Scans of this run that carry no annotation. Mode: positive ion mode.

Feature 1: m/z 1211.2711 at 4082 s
very strong (above 70% of base peak):
1194.4198
strong (30-70%):
606.7650 607.5356 609.7177 928.0433 1152.4476
medium (10-30%):
541.5907 552.9025 565.0841 611.6370 623.8827 650.7446 660.8376 1078.3086 1112.4556 1155.5178 1177.0890 1183.9861

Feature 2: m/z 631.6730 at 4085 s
very strong (above 70% of base peak):
599.8560 613.8770
weak (below 10%):
193.2423 421.6543 449.6600 463.8032 518.7801 547.9161 557.8360 573.6992 575.7668 595.8227 613.1078 614.8026

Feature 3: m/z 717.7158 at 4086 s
very strong (above 70% of base peak):
661.8212 699.8979
medium (10-30%):
660.8516 671.9353 698.8829
weak (below 10%):
576.7734 643.8907 657.8744 660.0339 681.9130 685.8506 700.8746

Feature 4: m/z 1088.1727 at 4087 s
very strong (above 70% of base peak):
501.6719
strong (30-70%):
552.9275
medium (10-30%):
502.6748 536.8749 1070.1819
weak (below 10%):
460.4883 474.4801 486.4327 527.5750 529.6283 536.1319 603.8694 720.8901 749.9557 822.0192 848.4283 1028.2811 1030.1747

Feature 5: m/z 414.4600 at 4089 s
very strong (above 70% of base peak):
338.7061
strong (30-70%):
324.7390 326.7089 353.7945 395.8617
medium (10-30%):
312.3803 317.3886 367.7827 397.4469
weak (below 10%):
189.2404 271.2786 299.8831 302.2877 315.7404 327.6720 336.2412 354.7320

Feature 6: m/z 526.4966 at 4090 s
very strong (above 70% of base peak):
526.4980
weak (below 10%):
511.4716

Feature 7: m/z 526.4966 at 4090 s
very strong (above 70% of base peak):
526.7277
medium (10-30%):
525.9405

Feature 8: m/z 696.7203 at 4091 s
very strong (above 70% of base peak):
678.9394
medium (10-30%):
678.0609 679.9034
weak (below 10%):
408.7103 454.6649 468.6868 496.6852 524.6741 579.8199 608.9410 631.9576 633.9396 636.7740 660.8845 661.8859 662.9016

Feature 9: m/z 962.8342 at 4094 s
very strong (above 70% of base peak):
912.0778 928.1448 945.0900
strong (30-70%):
946.0516
medium (10-30%):
605.7951 643.7303 645.8135 821.9314 900.1049 902.1542 903.0946 905.0947 910.0154 927.1256 944.0948
weak (below 10%):
579.7795 911.0625 929.1244

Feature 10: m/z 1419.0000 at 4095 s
very strong (above 70% of base peak):
867.0765 1359.5413 1382.8866 1391.8423 1401.7426
strong (30-70%):
787.8217 815.8290 837.8209 842.7662 843.7035 857.9335 871.6726 970.2097 1081.1943 1127.3368 1142.4745 1361.5851 1386.4325

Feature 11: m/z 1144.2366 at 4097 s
very strong (above 70% of base peak):
592.8364
strong (30-70%):
552.8271
medium (10-30%):
557.6691 1126.3387
weak (below 10%):
487.4953 529.6904 540.6394 567.1704 578.8300 583.6785 591.9358 593.7347 1084.4122 1108.3999 1112.2745

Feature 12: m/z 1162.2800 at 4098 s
very strong (above 70% of base peak):
609.6727
strong (30-70%):
552.6070 553.6102 608.6692 610.6760
medium (10-30%):
300.3257 554.6134
weak (below 10%):
296.3322 297.3329 301.3274 356.3902

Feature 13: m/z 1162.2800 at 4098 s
very strong (above 70% of base peak):
609.8906
strong (30-70%):
553.8271 608.9118 610.9217
medium (10-30%):
552.8422 554.8170

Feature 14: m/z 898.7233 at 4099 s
very strong (above 70% of base peak):
785.9608
strong (30-70%):
476.5390 613.6960 786.9298 881.0637
medium (10-30%):
184.1287 475.5644 612.7618 614.8047 784.9304 880.2107
weak (below 10%):
477.5775 501.6668 557.7236 598.7273 713.7964 743.8884 839.0743

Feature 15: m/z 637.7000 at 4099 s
very strong (above 70% of base peak):
619.6561
medium (10-30%):
97.1013 581.6027 605.6400 618.6879
weak (below 10%):
95.0855 111.1164 267.2682 268.2712 315.3467 323.3312 324.3355 337.3462 338.3516 353.3987 581.2379 591.6213 607.6650

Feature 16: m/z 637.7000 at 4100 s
very strong (above 70% of base peak):
619.9009
medium (10-30%):
581.9160 605.9011 620.8258
weak (below 10%):
581.2286 590.9408 591.9560 602.8218 607.8820 609.9976 619.0438

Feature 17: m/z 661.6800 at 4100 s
very strong (above 70% of base peak):
643.9149
strong (30-70%):
605.7716
medium (10-30%):
625.8921 642.9504
weak (below 10%):
493.7271 507.7130 585.9109 601.9562 603.8662 604.9655 619.8511 644.8942

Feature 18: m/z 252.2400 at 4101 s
very strong (above 70% of base peak):
138.1589 140.1456
medium (10-30%):
155.1354
weak (below 10%):
154.1180 166.2115 210.2269

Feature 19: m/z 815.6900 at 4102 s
very strong (above 70% of base peak):
546.6550
strong (30-70%):
184.1516 545.6708 798.0553 798.9303
medium (10-30%):
574.7214
weak (below 10%):
519.6766 520.6385 544.6640 547.6384 548.7557 572.6594 573.7768 630.8438 757.9899 759.9543 780.9771 797.0819

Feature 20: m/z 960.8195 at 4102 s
very strong (above 70% of base peak):
605.8079 926.1118 944.1626
strong (30-70%):
908.1676 910.1217 942.2397 943.1737
medium (10-30%):
641.7303 643.8192 924.1287 925.2640
weak (below 10%):
885.1067 898.1655 900.0499 901.1797 902.1451 903.1870 905.1605

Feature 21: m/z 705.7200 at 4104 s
very strong (above 70% of base peak):
687.9446
medium (10-30%):
669.9677 686.9964 688.9535
weak (below 10%):
184.1474 550.8439 579.6071 645.9579 646.9209 647.8874 648.8158 649.9226 660.9890 663.0764 671.0346 673.0688 673.9717 678.0092

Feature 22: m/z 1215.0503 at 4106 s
very strong (above 70% of base peak):
612.8047 654.1775
strong (30-70%):
610.9032 614.9019 626.6880 627.7599 629.6490 635.9531 638.3448 850.9465 1155.4727 1156.4081 1197.3684
medium (10-30%):
658.7216 682.7830 963.1688 1113.4984 1118.0471

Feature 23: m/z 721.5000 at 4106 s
very strong (above 70% of base peak):
184.0731
medium (10-30%):
183.1739 267.2690 595.3347
weak (below 10%):
179.9175 211.2051 217.1216 220.1699 258.1856 323.3293 415.3193 469.1956 548.8767 590.6613 663.6304 664.5988 702.7022 703.7089

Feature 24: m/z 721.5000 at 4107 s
very strong (above 70% of base peak):
702.9139 703.9744
strong (30-70%):
595.6101
medium (10-30%):
184.1116 590.8621 591.9559 661.9541 663.8890 664.8785 665.8761 704.9164
weak (below 10%):
220.2665 258.2773 580.8181 596.5296 686.0635 686.9963 691.0029

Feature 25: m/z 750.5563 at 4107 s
very strong (above 70% of base peak):
732.9812
strong (30-70%):
707.6553 733.9534
medium (10-30%):
184.2284 609.7459 692.9487 693.8185 694.8453 715.2529 716.0018 732.1196
weak (below 10%):
496.4816 552.8224 591.7484 624.6482 671.8781 690.8950 704.9054

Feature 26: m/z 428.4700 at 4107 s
very strong (above 70% of base peak):
428.4735
strong (30-70%):
339.3812 340.3848 358.3951
medium (10-30%):
357.3919
weak (below 10%):
338.3778 341.3948 342.4002 356.3889 384.4469

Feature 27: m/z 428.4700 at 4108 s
very strong (above 70% of base peak):
426.8080
strong (30-70%):
359.4314
medium (10-30%):
298.7632 410.1810
weak (below 10%):
144.1111 327.1955

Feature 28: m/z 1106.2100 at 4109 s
very strong (above 70% of base peak):
553.6101
strong (30-70%):
552.6069 554.6134
weak (below 10%):
296.3306

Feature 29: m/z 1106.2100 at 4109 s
very strong (above 70% of base peak):
553.8274
strong (30-70%):
552.8263 554.8300

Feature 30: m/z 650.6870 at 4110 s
very strong (above 70% of base peak):
592.8906
strong (30-70%):
632.9399
medium (10-30%):
633.9263
weak (below 10%):
594.8922 615.9303 622.0223 631.9142

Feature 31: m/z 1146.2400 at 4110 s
very strong (above 70% of base peak):
594.8364 1114.2631
strong (30-70%):
552.7789
medium (10-30%):
561.6935 580.9032 585.6693 593.8734 608.8933 1128.4464
weak (below 10%):
529.7065 538.8384 557.8114 567.0720 567.9651 570.2897 603.8469 623.0054 1074.4131

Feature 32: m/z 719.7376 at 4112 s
very strong (above 70% of base peak):
662.8335
strong (30-70%):
663.8107 701.9058
medium (10-30%):
578.7872 661.8761 700.9526 702.8948
weak (below 10%):
435.6589 659.9736 661.0559 664.7476 683.9298 686.0011 691.9333

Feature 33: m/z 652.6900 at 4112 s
very strong (above 70% of base peak):
652.6982
medium (10-30%):
310.3105 328.3207 368.3886
weak (below 10%):
95.0860 231.1745 232.1781 282.2793 296.3303 300.2893 324.3625 352.3922 356.3883 396.4194 596.6391 606.6539 633.7393 634.6955

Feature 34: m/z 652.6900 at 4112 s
very strong (above 70% of base peak):
594.8987 634.8906
strong (30-70%):
596.8282
medium (10-30%):
593.9260 606.8730 633.9589 635.8117
weak (below 10%):
369.2768 592.8441 616.9459

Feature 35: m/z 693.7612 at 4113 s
very strong (above 70% of base peak):
675.9218
strong (30-70%):
273.3303 676.9601
medium (10-30%):
231.2482 592.8718 637.8805 674.9135
weak (below 10%):
203.2282 623.9008 633.8185 634.9769 635.8965 647.0339 648.0034 657.9326 658.9236 661.8782 663.0321

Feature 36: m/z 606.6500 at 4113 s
very strong (above 70% of base peak):
588.8298
medium (10-30%):
548.7514 587.8098 589.8276
weak (below 10%):
564.8233

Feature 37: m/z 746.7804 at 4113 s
very strong (above 70% of base peak):
184.0733
medium (10-30%):
185.0769
weak (below 10%):
109.1018 123.1171 606.5536 729.7359

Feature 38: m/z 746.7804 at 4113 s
very strong (above 70% of base peak):
730.0024
strong (30-70%):
553.8231 606.7267
medium (10-30%):
184.1900 729.1528
weak (below 10%):
185.1137 552.8395 564.6453 578.8521 605.8860 687.9934 688.7368 689.9514 691.7698 705.8723 711.9875 720.0367 730.9779

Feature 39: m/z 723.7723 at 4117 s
very strong (above 70% of base peak):
705.9292
strong (30-70%):
705.0353 706.8156
medium (10-30%):
578.8536 597.6699 606.8557 625.7434 662.9337 663.9476 665.9050 667.8097 681.7996
weak (below 10%):
592.9371 599.7185 660.9185 664.9972 687.9221 688.9816

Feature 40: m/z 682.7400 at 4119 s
very strong (above 70% of base peak):
664.9415
medium (10-30%):
647.9376 664.2249 665.8438
weak (below 10%):
356.6681 551.8546 626.7911 646.8817

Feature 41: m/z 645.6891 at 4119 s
very strong (above 70% of base peak):
627.8323
medium (10-30%):
587.8403
weak (below 10%):
165.1415 309.3335 463.6727 477.7421 491.7213 519.7013 547.7011 561.7562 571.8494 585.7836 589.8004 603.8332 609.7830 613.8660 626.9082 628.6211

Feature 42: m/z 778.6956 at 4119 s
very strong (above 70% of base peak):
521.6499 535.6668 760.9843 761.9330
strong (30-70%):
505.5970 522.7085 533.6661 549.6807 561.7001 563.7303 743.7598
medium (10-30%):
509.6590 523.7062 540.6833 547.6905 575.8065 577.7440 760.0381

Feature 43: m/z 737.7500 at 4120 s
very strong (above 70% of base peak):
681.7805 719.9720
medium (10-30%):
606.8442 675.0228 680.0342 701.9512 702.8738 719.0657 720.9084
weak (below 10%):
324.2793 356.6566 583.8221 611.7698 625.6707 653.7567 673.8008 677.8411 695.8643

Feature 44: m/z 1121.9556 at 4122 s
very strong (above 70% of base peak):
388.3933
medium (10-30%):
391.4050 529.4077
weak (below 10%):
99.1176 120.9172 152.9079 182.0829 206.9853 244.9813 279.2659 378.1232 389.1848 407.1716 435.7127 593.5187 633.6389 841.8749 874.8527

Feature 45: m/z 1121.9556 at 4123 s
very strong (above 70% of base peak):
1090.2258
strong (30-70%):
561.6427
medium (10-30%):
1050.1525
weak (below 10%):
489.4880 529.6068 702.7110 731.8365 882.0393 1073.3162 1104.2506

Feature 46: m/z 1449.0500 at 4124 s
very strong (above 70% of base peak):
871.8801 1430.7700 1431.6077
strong (30-70%):
599.6765 827.6176 847.7284 848.7817 854.7310 855.7301 856.7971 872.7651 873.9047 874.8247 875.8962 899.7192 1241.4567 1412.7891
medium (10-30%):
828.7260

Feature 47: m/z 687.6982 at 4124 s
very strong (above 70% of base peak):
669.9430
medium (10-30%):
555.8376 627.8720 629.8899 651.9473 668.9780
weak (below 10%):
477.6830 505.7511 519.7437 533.7819 547.8272 554.8434 561.8836 571.9076 585.8330 603.9144 631.8659 670.7705

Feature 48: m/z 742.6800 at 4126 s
very strong (above 70% of base peak):
525.6572
strong (30-70%):
524.6705 723.9597 724.9597
medium (10-30%):
523.6624 683.8761
weak (below 10%):
264.3225 498.5334 552.8322 553.7422 601.7581 681.8983 682.8696 684.9683 685.8733 686.9272 726.0311

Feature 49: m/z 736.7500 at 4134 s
very strong (above 70% of base peak):
719.0062
strong (30-70%):
719.9216
medium (10-30%):
673.8811 679.0067 701.8950 718.1047
weak (below 10%):
313.3339 327.3378 480.7204 676.9452 680.8822 683.9528 700.8702 704.8402

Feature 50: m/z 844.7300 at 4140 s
very strong (above 70% of base peak):
575.7166 827.9628
strong (30-70%):
573.6763 574.7172 659.8024 827.0978
medium (10-30%):
545.6729 546.6719 547.6835 548.7671 549.6959 572.6891 576.7412 577.7133 603.7202 809.9639 826.1815
weak (below 10%):
521.6332

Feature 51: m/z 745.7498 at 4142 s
very strong (above 70% of base peak):
689.8700 728.0228
medium (10-30%):
604.7406 727.2323
weak (below 10%):
406.6555 421.6819 475.4575 603.8876 670.0254 671.9965 686.0935 687.9961 690.7544 700.0000 702.0029 710.0125 713.9983 729.0275

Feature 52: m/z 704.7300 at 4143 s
very strong (above 70% of base peak):
686.9303 687.9271
medium (10-30%):
648.9410
weak (below 10%):
562.7476 563.7850 644.8338 646.9683 647.8623 657.9777 659.0025 659.9655 668.9672 669.9112 676.9227 685.9450

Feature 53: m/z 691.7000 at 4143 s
very strong (above 70% of base peak):
673.9232
strong (30-70%):
635.7934 672.8917
medium (10-30%):
550.7661 578.9155 654.9288 655.9282 674.8948
weak (below 10%):
407.7113 577.5735 632.0670 633.9591 634.8746 646.9685 648.9805 649.9803 662.9628 663.9381

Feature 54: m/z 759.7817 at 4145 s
very strong (above 70% of base peak):
741.9634
medium (10-30%):
184.2220 703.8680 714.0212 723.9679
weak (below 10%):
281.2691 503.3857 504.4198 642.9131 700.0363 702.0109 702.8895 727.3934 728.0194 730.0699 743.1580

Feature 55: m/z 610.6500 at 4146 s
very strong (above 70% of base peak):
296.3311 297.3347 353.3971 591.6631
strong (30-70%):
300.3260 301.3294 352.3937 357.3921
medium (10-30%):
149.0445 221.0841 282.3146 285.0095 341.3967 354.3982 355.0709 356.3887 592.6669
weak (below 10%):
299.0617

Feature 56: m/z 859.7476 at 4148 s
very strong (above 70% of base peak):
842.0781
strong (30-70%):
802.0431 841.0864
medium (10-30%):
674.8630 718.9355 786.0507 800.1282 803.9822 824.1421 843.0206
weak (below 10%):
747.1453 772.0928 785.0770 803.1040 812.0909 814.1044 830.1121 832.0494

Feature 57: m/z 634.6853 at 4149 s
very strong (above 70% of base peak):
616.8547
strong (30-70%):
606.8723 617.7700
medium (10-30%):
536.8226 598.8323 599.8505

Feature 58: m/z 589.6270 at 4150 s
very strong (above 70% of base peak):
571.8216
medium (10-30%):
505.8419
weak (below 10%):
137.1738 449.6593 459.7127 463.6942 487.7726 491.7413 519.8533 533.8596 553.9253 572.8646

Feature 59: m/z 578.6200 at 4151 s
very strong (above 70% of base peak):
560.8725
strong (30-70%):
561.8669
weak (below 10%):
559.8788

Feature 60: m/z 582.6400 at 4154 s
very strong (above 70% of base peak):
563.9567
weak (below 10%):
564.8802

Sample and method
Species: Homo sapiens
Mass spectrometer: LTQ Orbitrap Velos
Study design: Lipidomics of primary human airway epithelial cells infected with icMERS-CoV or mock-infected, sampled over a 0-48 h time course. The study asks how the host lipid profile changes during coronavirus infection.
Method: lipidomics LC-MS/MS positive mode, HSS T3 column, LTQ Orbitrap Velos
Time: 36 h
Material: primary human airway epithelial cells
Treatment: icMERS-CoV infection
Title: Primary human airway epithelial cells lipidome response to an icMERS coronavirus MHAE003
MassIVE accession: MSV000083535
